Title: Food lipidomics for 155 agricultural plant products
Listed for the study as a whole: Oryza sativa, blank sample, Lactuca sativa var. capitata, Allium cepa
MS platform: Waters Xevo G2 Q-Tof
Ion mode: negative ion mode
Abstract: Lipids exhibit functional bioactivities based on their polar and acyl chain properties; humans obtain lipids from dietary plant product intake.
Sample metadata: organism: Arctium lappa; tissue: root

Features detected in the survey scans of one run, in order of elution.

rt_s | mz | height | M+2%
370 | 724.6436 | 1.1e3 | -
370 | 744.6271 | 6.7e2 | -
370 | 754.6598 | 9.5e2 | -
370 | 741.6407 | 7.8e2 | -
371 | 859.6637 | 4.1e3 | -
371 | 714.6124 | 6.0e2 | -
371 | 741.6286 | 5.9e2 | -
371 | 696.4694 | 5.7e2 | -
372 | 180.8386 | 9.2e2 | -
372 | 672.4695 | 6.0e2 | -
373 | 1029.7595 | 1.3e3 | -
373 | 870.6200 | 7.0e2 | -
373 | 1030.7556 | 9.0e2 | -
373 | 885.6658 | 5.9e2 | -
375 | 1030.7674 | 5.7e2 | -
375 | 669.4456 | 6.2e2 | -
375 | 914.6806 | 5.6e2 | -
376 | 180.8407 | 7.5e2 | -
377 | 870.6283 | 7.1e2 | -
377 | 695.4619 | 1.4e3 | -
377 | 840.6478 | 2.9e3 | 19
378 | 109.0431 | 5.9e2 | -
380 | 693.4488 | 1.0e3 | -
381 | 840.6401 | 1.4e3 | -
382 | 840.6497 | 6.6e2 | -
383 | 669.4462 | 6.5e2 | -
383 | 672.4627 | 8.1e2 | -
384 | 1005.7593 | 4.6e3 | 36
384 | 696.4614 | 6.0e2 | -
384 | 1103.7180 | 6.0e2 | -
387 | 728.6353 | 6.0e2 | -
387 | 1442.9179 | 5.8e2 | -
387 | 696.4674 | 9.3e2 | -
388 | 672.4684 | 8.1e2 | -
389 | 1031.7689 | 6.4e2 | -
390 | 176.8407 | 1.1e3 | -
390 | 178.8413 | 2.2e3 | -
391 | 693.4533 | 1.0e3 | -
391 | 669.4490 | 6.5e2 | -
392 | 695.4675 | 1.5e3 | -
392 | 693.4483 | 1.2e3 | -
392 | 176.8434 | 1.3e3 | -
393 | 109.0401 | 8.6e2 | -
393 | 144.8819 | 6.3e2 | -
394 | 672.4658 | 6.8e2 | -
396 | 695.4616 | 1.7e3 | -
396 | 694.4496 | 5.8e2 | -
396 | 672.4751 | 8.0e2 | -
397 | 696.4666 | 8.8e2 | -
404 | 109.0395 | 7.6e2 | -
404 | 669.4551 | 6.9e2 | -
405 | 696.4644 | 7.1e2 | -
405 | 178.8411 | 1.9e3 | -
407 | 693.4555 | 9.3e2 | -
409 | 176.8428 | 1.2e3 | -
410 | 693.4455 | 1.1e3 | -
411 | 696.4594 | 1.1e3 | -
411 | 1445.9224 | 7.6e2 | -
411 | 672.4650 | 8.6e2 | -
412 | 696.4707 | 9.3e2 | -
412 | 669.4508 | 5.6e2 | -
413 | 197.8040 | 6.0e2 | -
413 | 180.8394 | 1.0e3 | -
415 | 1446.9334 | 8.3e2 | -
415 | 694.4457 | 7.3e2 | -
417 | 1445.9403 | 9.1e2 | -
417 | 671.4629 | 1.8e3 | -
418 | 693.4365 | 8.3e2 | -
418 | 1446.9586 | 7.7e2 | -
420 | 669.4436 | 5.9e2 | -
421 | 109.0399 | 9.6e2 | -
421 | 176.8439 | 9.3e2 | -
422 | 695.4621 | 1.6e3 | -
423 | 694.4490 | 6.4e2 | -
424 | 671.4600 | 1.7e3 | -
425 | 669.4525 | 6.2e2 | -
426 | 794.6169 | 7.2e2 | -
426 | 696.4596 | 6.3e2 | -
428 | 795.6176 | 6.4e2 | -
429 | 693.4460 | 9.7e2 | -
429 | 180.8387 | 9.2e2 | -
429 | 109.0377 | 8.8e2 | -
430 | 691.4256 | 5.6e2 | -
431 | 670.4486 | 5.8e2 | -
432 | 696.4667 | 8.2e2 | -
433 | 669.4487 | 6.1e2 | -
435 | 693.4465 | 1.0e3 | -
435 | 1447.9511 | 7.0e2 | -
437 | 176.8431 | 1.4e3 | -
437 | 178.8411 | 1.8e3 | -
441 | 697.4767 | 6.8e2 | -
442 | 180.8362 | 7.1e2 | -
443 | 180.8403 | 8.3e2 | -
447 | 693.4498 | 1.1e3 | -
448 | 672.4769 | 5.8e2 | -
450 | 195.8100 | 6.4e2 | -
452 | 178.8412 | 2.3e3 | -
454 | 180.8390 | 1.1e3 | -
454 | 696.4715 | 6.8e2 | -
456 | 669.4460 | 9.5e2 | -
457 | 696.4662 | 8.6e2 | -
461 | 693.4455 | 1.1e3 | -
462 | 672.4622 | 9.2e2 | -
467 | 693.4494 | 1.1e3 | -
467 | 696.4622 | 9.2e2 | -
470 | 749.6119 | 8.3e2 | -
470 | 748.6115 | 1.1e3 | -
471 | 180.8401 | 9.0e2 | -
475 | 695.4602 | 1.1e3 | -
476 | 694.4629 | 5.6e2 | -
476 | 696.4761 | 6.4e2 | -
476 | 671.4638 | 1.8e3 | -
478 | 178.8417 | 1.4e3 | -
478 | 669.4511 | 6.5e2 | -
479 | 672.4759 | 9.1e2 | -
480 | 696.4663 | 6.9e2 | -
482 | 109.0419 | 1.2e3 | -
482 | 176.8421 | 1.0e3 | -
482 | 693.4497 | 9.1e2 | -
482 | 672.4654 | 7.1e2 | -
483 | 671.4684 | 1.4e3 | -
484 | 672.4700 | 7.1e2 | -
485 | 697.4746 | 6.3e2 | -
485 | 669.4498 | 6.8e2 | -
488 | 180.8386 | 6.7e2 | -
489 | 696.4717 | 7.4e2 | -
490 | 695.4586 | 1.4e3 | -
492 | 176.8434 | 1.2e3 | -
492 | 669.4416 | 5.7e2 | -
496 | 669.4451 | 6.6e2 | -
498 | 178.8421 | 1.9e3 | -
498 | 180.8398 | 8.1e2 | -
498 | 669.4568 | 6.4e2 | -
501 | 693.4464 | 1.3e3 | -
502 | 695.4633 | 1.6e3 | -
502 | 672.4665 | 7.0e2 | -
502 | 671.4635 | 2.0e3 | -
503 | 669.4467 | 6.4e2 | -
505 | 109.0395 | 9.0e2 | -
507 | 693.4454 | 1.0e3 | -
510 | 176.8450 | 1.0e3 | -
510 | 144.8785 | 5.9e2 | -
513 | 671.4674 | 1.3e3 | -
514 | 696.4658 | 6.2e2 | -
516 | 695.4652 | 1.4e3 | -
519 | 669.4476 | 7.9e2 | -
519 | 697.4759 | 6.0e2 | -
519 | 180.8408 | 9.1e2 | -
520 | 672.4683 | 8.6e2 | -
521 | 673.4610 | 6.6e2 | -
525 | 671.4639 | 1.6e3 | -
525 | 180.8409 | 6.6e2 | -
527 | 693.4480 | 1.3e3 | -
529 | 669.4487 | 5.8e2 | -
530 | 109.0395 | 6.7e2 | -
531 | 672.4658 | 7.4e2 | -
532 | 696.4658 | 8.8e2 | -
533 | 693.4554 | 1.1e3 | -
534 | 694.4647 | 8.7e2 | -
535 | 144.8839 | 5.7e2 | -
536 | 669.4531 | 7.4e2 | -
537 | 178.8418 | 1.9e3 | -
537 | 693.4515 | 9.0e2 | -
537 | 696.4744 | 6.3e2 | -
538 | 176.8433 | 1.3e3 | -
539 | 180.8392 | 1.0e3 | -
540 | 671.4605 | 1.5e3 | -
542 | 672.4765 | 5.8e2 | -
543 | 109.0399 | 7.8e2 | -
545 | 694.4583 | 5.7e2 | -
545 | 696.4718 | 6.0e2 | -
547 | 671.4648 | 1.8e3 | -
548 | 150.0650 | 6.0e2 | -
551 | 176.8453 | 1.1e3 | -
551 | 696.4819 | 6.2e2 | -
552 | 693.4483 | 1.3e3 | -
552 | 695.4665 | 1.3e3 | -
554 | 180.8411 | 8.4e2 | -
555 | 693.4565 | 7.5e2 | -
555 | 180.8376 | 7.0e2 | -
559 | 109.0400 | 8.7e2 | -
559 | 696.4686 | 6.2e2 | -
559 | 693.4480 | 1.0e3 | -
564 | 180.8402 | 7.8e2 | -
565 | 693.4517 | 1.1e3 | -
565 | 672.4662 | 7.8e2 | -
565 | 697.4770 | 7.2e2 | -
566 | 176.8442 | 1.4e3 | -
566 | 669.4535 | 6.2e2 | -
567 | 672.4820 | 8.2e2 | -
568 | 696.4679 | 7.2e2 | -
569 | 176.8419 | 1.3e3 | -
570 | 695.4643 | 1.6e3 | -
571 | 693.4535 | 1.1e3 | -
572 | 158.9710 | 6.0e2 | -
573 | 180.8400 | 9.9e2 | -
575 | 176.8433 | 1.3e3 | -
578 | 669.4522 | 6.0e2 | -
579 | 178.8398 | 1.5e3 | -
579 | 672.4719 | 6.9e2 | -
581 | 696.4716 | 8.4e2 | -
582 | 693.4556 | 8.6e2 | -
582 | 180.8398 | 9.6e2 | -
584 | 695.4570 | 1.1e3 | -
585 | 696.4632 | 7.9e2 | -
585 | 176.8471 | 1.0e3 | -
585 | 693.4472 | 8.8e2 | -
586 | 672.4600 | 8.8e2 | -
587 | 696.4714 | 6.2e2 | -
589 | 671.4653 | 1.7e3 | -
590 | 109.0406 | 8.5e2 | -
591 | 695.4644 | 1.4e3 | -
593 | 176.8437 | 1.3e3 | -
594 | 693.4528 | 9.0e2 | -
596 | 693.4470 | 9.9e2 | -
596 | 697.4728 | 8.1e2 | -
598 | 176.8458 | 9.0e2 | -
600 | 696.4637 | 7.0e2 | -
600 | 669.4385 | 5.9e2 | -
601 | 176.8426 | 1.3e3 | -
602 | 176.8445 | 1.1e3 | -
604 | 672.4748 | 6.6e2 | -
606 | 672.4643 | 5.9e2 | -
607 | 696.4686 | 6.7e2 | -
608 | 176.8427 | 1.4e3 | -
609 | 695.4608 | 1.5e3 | -
609 | 180.8399 | 9.2e2 | -
610 | 693.4477 | 9.0e2 | -
612 | 672.4712 | 6.3e2 | -
613 | 109.0427 | 7.3e2 | -
613 | 696.4762 | 6.1e2 | -
613 | 693.4437 | 9.2e2 | -
615 | 178.8420 | 2.1e3 | -
616 | 693.4479 | 1.1e3 | -
617 | 672.4647 | 5.7e2 | -
617 | 176.8454 | 8.5e2 | -
617 | 669.4478 | 5.7e2 | -
618 | 695.4613 | 1.3e3 | -
619 | 176.8432 | 1.3e3 | -
622 | 693.4470 | 7.5e2 | -
628 | 180.8412 | 8.6e2 | -
628 | 671.4650 | 1.8e3 | -
628 | 693.4404 | 9.4e2 | -
630 | 693.4455 | 6.6e2 | -
631 | 696.4606 | 9.8e2 | -
632 | 693.4513 | 8.8e2 | -
633 | 109.0401 | 1.3e3 | -
639 | 693.4475 | 9.4e2 | -
639 | 180.8424 | 6.6e2 | -
643 | 672.4690 | 7.4e2 | -
644 | 695.4597 | 1.2e3 | -
644 | 176.8463 | 8.2e2 | -
645 | 180.8385 | 1.1e3 | -
646 | 672.4723 | 6.4e2 | -
650 | 109.0410 | 9.0e2 | -
650 | 693.4463 | 8.9e2 | -
650 | 695.4615 | 1.5e3 | -
651 | 672.4687 | 5.6e2 | -
652 | 180.8398 | 9.4e2 | -
652 | 693.4506 | 8.6e2 | -
657 | 695.4662 | 1.1e3 | -
658 | 671.4622 | 1.3e3 | -
662 | 109.0423 | 7.6e2 | -
663 | 693.4454 | 1.1e3 | -
663 | 672.4596 | 6.9e2 | -
666 | 109.0391 | 6.6e2 | -
667 | 671.4652 | 1.2e3 | -
667 | 180.8433 | 7.2e2 | -
668 | 695.4552 | 1.1e3 | -
670 | 693.4459 | 6.7e2 | -
671 | 672.4669 | 5.7e2 | -
675 | 672.4737 | 8.5e2 | -
675 | 109.0407 | 8.1e2 | -
676 | 696.4564 | 6.1e2 | -
677 | 180.8389 | 9.3e2 | -
679 | 176.8428 | 1.2e3 | -
681 | 696.4652 | 5.7e2 | -
682 | 178.8415 | 2.1e3 | -
684 | 695.4680 | 1.3e3 | -
685 | 671.4590 | 1.1e3 | -
687 | 696.4653 | 5.9e2 | -
689 | 176.8437 | 1.3e3 | -
689 | 669.4512 | 6.4e2 | -
690 | 697.4810 | 1.2e3 | -
691 | 672.4647 | 8.8e2 | -
695 | 671.4638 | 1.4e3 | -
695 | 671.4748 | 1.3e3 | -
697 | 671.4637 | 1.4e3 | -
698 | 176.8417 | 1.6e3 | -
700 | 176.8449 | 1.6e3 | -
700 | 672.4740 | 5.8e2 | -
701 | 696.4595 | 7.7e2 | -
702 | 180.8395 | 9.3e2 | -
702 | 322.7083 | 6.4e2 | -
704 | 695.4612 | 1.3e3 | -
706 | 695.4646 | 1.2e3 | -
706 | 109.0403 | 8.6e2 | -
708 | 671.4586 | 1.3e3 | -
708 | 669.4481 | 5.9e2 | -
710 | 671.4636 | 1.2e3 | -
711 | 693.4497 | 1.2e3 | -
712 | 176.8439 | 1.2e3 | -
713 | 672.4620 | 6.4e2 | -
715 | 695.4613 | 1.5e3 | -
717 | 696.4653 | 6.7e2 | -
719 | 693.4458 | 7.8e2 | -
723 | 693.4453 | 7.3e2 | -
723 | 671.4666 | 1.3e3 | -
724 | 180.8421 | 5.9e2 | -
724 | 693.4554 | 7.4e2 | -
725 | 696.4765 | 6.2e2 | -
727 | 672.4661 | 7.1e2 | -
728 | 180.8385 | 7.4e2 | -
730 | 693.4518 | 7.0e2 | -
731 | 176.8438 | 1.2e3 | -
731 | 180.8372 | 8.0e2 | -
733 | 671.4601 | 1.3e3 | -
733 | 672.4723 | 8.2e2 | -
735 | 669.4450 | 5.9e2 | -
737 | 109.0418 | 1.0e3 | -
738 | 696.4756 | 5.8e2 | -
738 | 109.0393 | 1.0e3 | -
739 | 693.4501 | 9.2e2 | -
741 | 178.8416 | 2.1e3 | -
741 | 671.4673 | 1.3e3 | -
741 | 176.8439 | 1.1e3 | -
743 | 695.4672 | 1.6e3 | -
744 | 672.4677 | 6.1e2 | -
747 | 180.8399 | 9.5e2 | -
751 | 672.4729 | 6.3e2 | -
753 | 669.4543 | 5.6e2 | -
755 | 180.8351 | 8.8e2 | -
756 | 672.4721 | 8.1e2 | -
760 | 180.8359 | 9.1e2 | -
761 | 696.4633 | 7.9e2 | -
761 | 671.4679 | 1.7e3 | -
761 | 693.4504 | 1.2e3 | -
762 | 176.8430 | 1.4e3 | -
762 | 180.8392 | 1.1e3 | -
763 | 694.4531 | 6.8e2 | -
765 | 669.4535 | 8.4e2 | -
765 | 695.4662 | 1.9e3 | -
767 | 671.4663 | 2.2e3 | -
767 | 696.4677 | 8.6e2 | -
769 | 697.4809 | 7.9e2 | -
774 | 176.8429 | 1.3e3 | -
775 | 180.8399 | 1.2e3 | -
775 | 693.4563 | 9.4e2 | -
777 | 176.8402 | 1.2e3 | -
778 | 695.4690 | 9.2e2 | -
779 | 693.4463 | 7.0e2 | -
781 | 174.9547 | 9.0e2 | -
782 | 160.8371 | 5.7e2 | -
782 | 174.9573 | 7.8e2 | -
786 | 695.4615 | 6.5e2 | -
787 | 182.9207 | 6.2e2 | -
787 | 162.8406 | 6.4e2 | -
789 | 180.9232 | 7.1e2 | -
789 | 180.8385 | 7.0e2 | -
792 | 180.9260 | 5.8e2 | -
792 | 109.0390 | 6.6e2 | -
798 | 182.9198 | 6.5e2 | -
799 | 132.8665 | 6.3e2 | -
799 | 182.9227 | 6.4e2 | -
800 | 182.9207 | 1.2e3 | -
805 | 180.9222 | 1.4e3 | -
805 | 109.0377 | 5.8e2 | -
806 | 132.8671 | 8.0e2 | -
811 | 176.8403 | 6.4e2 | -
812 | 182.9206 | 8.4e2 | -
814 | 134.8677 | 7.0e2 | -
814 | 180.9227 | 1.6e3 | -
815 | 180.8387 | 6.8e2 | -
816 | 178.8413 | 9.7e2 | -
819 | 178.8446 | 8.2e2 | -
820 | 132.8648 | 6.3e2 | -
822 | 180.9216 | 1.1e3 | -
824 | 132.8665 | 8.7e2 | -
824 | 176.8435 | 6.6e2 | -
827 | 134.8644 | 1.0e3 | -
827 | 176.8429 | 7.1e2 | -
829 | 182.9183 | 7.0e2 | -
829 | 132.8677 | 7.4e2 | -
831 | 180.9236 | 1.1e3 | -
831 | 182.9229 | 7.3e2 | -
834 | 182.9198 | 7.0e2 | -
835 | 180.9228 | 1.1e3 | -
835 | 182.9248 | 6.3e2 | -
836 | 134.8644 | 7.9e2 | -
838 | 176.8423 | 8.6e2 | -
843 | 180.9244 | 8.8e2 | -
849 | 178.8384 | 8.9e2 | -
852 | 176.8421 | 6.2e2 | -
856 | 134.8660 | 7.4e2 | -
857 | 180.9194 | 8.8e2 | -
859 | 176.8436 | 7.6e2 | -
860 | 182.9212 | 6.5e2 | -
861 | 178.8383 | 7.6e2 | -
863 | 178.8386 | 7.0e2 | -
864 | 180.9223 | 7.5e2 | -
